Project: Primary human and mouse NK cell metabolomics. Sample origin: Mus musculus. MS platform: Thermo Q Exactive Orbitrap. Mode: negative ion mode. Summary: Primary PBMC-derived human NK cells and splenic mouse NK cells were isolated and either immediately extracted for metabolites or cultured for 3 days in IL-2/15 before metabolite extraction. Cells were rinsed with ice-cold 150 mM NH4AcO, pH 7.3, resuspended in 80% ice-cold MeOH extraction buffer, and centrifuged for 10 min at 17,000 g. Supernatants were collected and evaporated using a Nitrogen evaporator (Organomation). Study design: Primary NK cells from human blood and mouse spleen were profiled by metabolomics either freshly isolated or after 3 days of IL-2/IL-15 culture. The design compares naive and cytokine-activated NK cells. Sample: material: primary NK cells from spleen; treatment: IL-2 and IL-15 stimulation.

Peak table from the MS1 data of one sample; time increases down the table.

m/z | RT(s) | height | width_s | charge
139.937 | 132 | 1.9e4 | 143 | -
850.609 | 135 | 3.1e4 | 18 | -
99.002 | 135 | 3.0e4 | 25 | -
197.118 | 135 | 2.3e4 | 11 | -
125.060 | 135 | 2.2e4 | 18 | -
86.024 | 135 | 1.9e4 | 18 | -
163.039 | 135 | 1.6e4 | 174 | -
269.104 | 137 | 3.5e4 | 50 | -
197.082 | 137 | 3.5e4 | 29 | -
225.077 | 137 | 3.3e4 | 24 | -
260.129 | 137 | 3.0e4 | 16 | -
183.004 | 137 | 2.6e4 | 32 | -
287.114 | 137 | 2.5e4 | 20 | -
450.021 | 137 | 1.8e4 | 42 | -
200.092 | 137 | 1.7e4 | 16 | -
317.124 | 137 | 1.7e4 | 32 | -
166.112 | 137 | 1.2e4 | 199 | -
349.187 | 139 | 3.6e4 | 35 | -
211.108 | 139 | 3.4e4 | 16 | -
436.164 | 139 | 3.4e4 | 14 | -
169.050 | 139 | 3.4e4 | 30 | -
245.103 | 139 | 3.2e4 | 25 | -
170.082 | 139 | 3.2e4 | 44 | -
149.060 | 139 | 3.1e4 | 18 | -
139.076 | 139 | 2.9e4 | 20 | -
503.207 | 139 | 2.8e4 | 14 | -
92.021 | 139 | 2.7e4 | 84 | -
289.166 | 139 | 2.4e4 | 44 | -
310.130 | 139 | 2.2e4 | 37 | -
301.130 | 139 | 2.1e4 | 53 | -
186.077 | 139 | 2.0e4 | 35 | -
184.109 | 141 | 3.0e4 | 152 | -
153.066 | 141 | 1.8e4 | 36 | -
186.113 | 144 | 1.9e4 | 45 | -
419.187 | 144 | 1.9e4 | 35 | -
84.009 | 144 | 1.2e4 | 29 | -
186.998 | 144 | 1.1e4 | 29 | -
243.087 | 146 | 3.4e4 | 56 | -
166.048 | 146 | 2.7e4 | 18 | -
308.144 | 146 | 1.6e4 | 22 | -
